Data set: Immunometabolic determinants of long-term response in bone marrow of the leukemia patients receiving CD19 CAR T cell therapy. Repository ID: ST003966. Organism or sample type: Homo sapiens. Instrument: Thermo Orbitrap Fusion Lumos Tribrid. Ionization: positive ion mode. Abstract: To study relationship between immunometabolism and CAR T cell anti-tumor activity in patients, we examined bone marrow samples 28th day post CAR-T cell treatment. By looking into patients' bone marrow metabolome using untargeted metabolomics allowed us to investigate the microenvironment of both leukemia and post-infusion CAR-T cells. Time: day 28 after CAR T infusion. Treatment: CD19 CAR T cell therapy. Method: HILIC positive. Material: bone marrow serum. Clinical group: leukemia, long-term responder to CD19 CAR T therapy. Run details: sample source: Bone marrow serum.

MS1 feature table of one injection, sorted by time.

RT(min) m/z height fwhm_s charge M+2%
1.62 727.5743 1.8e5 13 - -
1.63 298.0999 7.3e5 10 1 -
1.63 570.3551 3.2e5 23 - -
1.63 175.0342 2.5e5 12 - -
1.64 139.1229 1.1e6 53 - -
1.64 478.3289 2.3e5 18 1 -
1.64 246.1523 2.3e5 19 - -
1.65 328.1101 6.9e5 3 - -
1.65 730.5936 3.9e5 18 - -
1.65 462.2027 3.8e5 11 1 -
1.65 344.2279 3.3e5 8 - -
1.65 520.2538 1.9e5 10 - -
1.66 178.2892 1.1e6 5 - -
1.66 547.3584 6.2e5 22 - -
1.66 495.3276 4.6e5 53 - -
1.66 496.2972 3.4e5 19 - -
1.66 153.1386 1.6e5 14 - -
1.67 126.0913 1.9e6 4 1 -
1.67 675.5430 5.7e5 67 1 -
1.67 568.3394 5.7e5 26 1 -
1.67 207.1105 4.7e5 5 - -
1.67 705.5825 4.3e5 15 - -
1.67 191.1544 2.8e5 9 - -
1.67 143.1179 2.5e5 4 - -
1.67 98.0600 2.4e5 14 - -
1.67 428.3735 1.9e5 41 - -
1.68 701.5588 1.8e6 48 - -
1.68 316.1545 1.6e6 13 1 -
1.68 545.3430 1.3e6 44 - -
1.68 518.3222 1.0e6 41 - -
1.68 729.5903 8.0e5 26 - -
1.68 156.1131 5.5e5 47 - -
1.68 731.6046 4.6e5 19 1 -
1.68 482.3239 4.5e5 50 - -
1.68 542.3226 4.2e5 18 1 -
1.68 147.0764 3.7e5 6 - -
1.68 550.6286 3.6e5 5 - -
1.68 174.0550 2.9e5 9 - -
1.68 496.3827 2.5e5 9 - -
1.68 196.1445 2.4e5 27 - -
